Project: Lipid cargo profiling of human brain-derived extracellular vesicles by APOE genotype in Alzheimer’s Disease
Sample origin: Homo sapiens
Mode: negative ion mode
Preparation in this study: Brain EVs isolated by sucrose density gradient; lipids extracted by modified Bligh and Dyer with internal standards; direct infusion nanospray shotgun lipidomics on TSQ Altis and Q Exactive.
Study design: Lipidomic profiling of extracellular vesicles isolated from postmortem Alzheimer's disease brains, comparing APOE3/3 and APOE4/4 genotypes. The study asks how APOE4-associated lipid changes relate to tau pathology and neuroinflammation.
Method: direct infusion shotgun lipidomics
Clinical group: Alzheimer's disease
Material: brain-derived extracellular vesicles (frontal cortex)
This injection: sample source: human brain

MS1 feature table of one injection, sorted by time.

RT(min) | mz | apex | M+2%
1.77 | 724.487 | 1.1e5 | -
1.77 | 826.517 | 1.1e5 | -
1.77 | 708.438 | 1.1e5 | -
1.77 | 580.326 | 1.0e5 | -
1.77 | 723.498 | 1.0e5 | -
1.77 | 558.284 | 1.0e5 | -
1.77 | 712.487 | 1.0e5 | -
1.77 | 850.636 | 9.5e4 | -
1.77 | 819.520 | 9.5e4 | -
1.77 | 820.514 | 9.1e4 | -
1.77 | 934.539 | 8.4e4 | -
1.77 | 804.541 | 8.2e4 | -
1.77 | 769.571 | 7.6e4 | -
1.77 | 769.519 | 7.5e4 | -
1.77 | 619.918 | 7.5e4 | -
1.77 | 910.940 | 7.3e4 | -
1.77 | 582.284 | 7.3e4 | -
1.77 | 599.321 | 6.8e4 | -
1.77 | 668.379 | 6.7e4 | -
1.77 | 711.981 | 6.6e4 | -
1.77 | 949.530 | 6.6e4 | -
1.77 | 807.503 | 6.6e4 | -
1.77 | 882.514 | 6.5e4 | -
1.77 | 608.321 | 6.3e4 | -
1.77 | 845.612 | 6.3e4 | -
1.77 | 800.508 | 6.3e4 | -
1.77 | 727.493 | 6.2e4 | -
1.77 | 556.305 | 5.9e4 | -
1.77 | 804.955 | 5.9e4 | -
1.77 | 866.659 | 5.8e4 | -
1.77 | 931.639 | 5.8e4 | -
1.77 | 694.475 | 5.7e4 | -
1.77 | 634.337 | 5.5e4 | -
1.77 | 699.981 | 5.5e4 | -
1.77 | 793.559 | 5.2e4 | -
1.77 | 560.591 | 5.2e4 | -
1.77 | 817.505 | 5.2e4 | -
1.77 | 653.493 | 4.9e4 | -
1.77 | 562.315 | 4.9e4 | -
1.77 | 868.609 | 4.8e4 | -
1.77 | 830.553 | 4.8e4 | -
1.77 | 751.529 | 4.6e4 | -
1.77 | 756.519 | 4.6e4 | -
1.77 | 818.629 | 4.6e4 | -
1.77 | 805.503 | 4.5e4 | -
1.77 | 727.529 | 4.4e4 | -
1.77 | 723.982 | 4.4e4 | -
1.77 | 823.628 | 4.3e4 | -
1.77 | 642.946 | 4.2e4 | -
1.77 | 847.628 | 4.2e4 | -
1.77 | 699.479 | 3.9e4 | -
1.78 | 794.951 | 6.7e4 | -
1.78 | 781.538 | 4.9e4 | -
1.78 | 798.531 | 4.7e4 | -
1.78 | 827.563 | 4.4e4 | -
1.78 | 819.616 | 4.3e4 | -
1.79 | 682.395 | 3.4e4 | -
1.81 | 959.870 | 3.2e4 | -
1.82 | 908.944 | 2.7e4 | -
1.83 | 913.582 | 1.3e5 | -
1.83 | 826.490 | 1.2e5 | -
1.83 | 786.567 | 1.2e5 | -
1.83 | 654.560 | 1.2e5 | -
1.83 | 764.523 | 1.2e5 | -
1.83 | 992.925 | 1.2e5 | -
1.83 | 833.519 | 1.2e5 | -
1.83 | 792.555 | 1.2e5 | -
1.83 | 658.527 | 1.2e5 | -
1.83 | 680.511 | 1.1e5 | -
1.83 | 575.482 | 1.1e5 | -
1.83 | 859.535 | 1.1e5 | -
1.83 | 722.514 | 1.1e5 | -
1.83 | 818.531 | 1.1e5 | -
1.83 | 780.534 | 1.1e5 | -
1.83 | 866.593 | 1.1e5 | -
1.83 | 901.546 | 1.1e5 | -
1.83 | 626.529 | 1.0e5 | -
1.83 | 760.949 | 1.0e5 | -
1.83 | 874.609 | 1.0e5 | -
1.83 | 674.485 | 1.0e5 | -
1.83 | 736.506 | 1.0e5 | -
1.83 | 808.527 | 1.0e5 | -
1.83 | 752.501 | 1.0e5 | -
1.83 | 801.548 | 1.0e5 | -
1.83 | 780.518 | 1.0e5 | -
1.83 | 778.518 | 9.8e4 | -
1.83 | 858.625 | 9.5e4 | -
1.83 | 930.636 | 9.2e4 | -
1.83 | 901.628 | 9.0e4 | -
1.83 | 915.644 | 8.8e4 | -
1.83 | 917.541 | 8.7e4 | -
1.83 | 742.333 | 8.5e4 | -
1.83 | 803.527 | 8.4e4 | -
1.83 | 790.538 | 8.3e4 | -
1.83 | 739.511 | 8.2e4 | -
1.83 | 746.514 | 7.9e4 | -
1.83 | 843.596 | 7.6e4 | -
1.83 | 892.931 | 7.5e4 | -
1.83 | 784.508 | 7.4e4 | -
1.83 | 942.928 | 7.3e4 | -
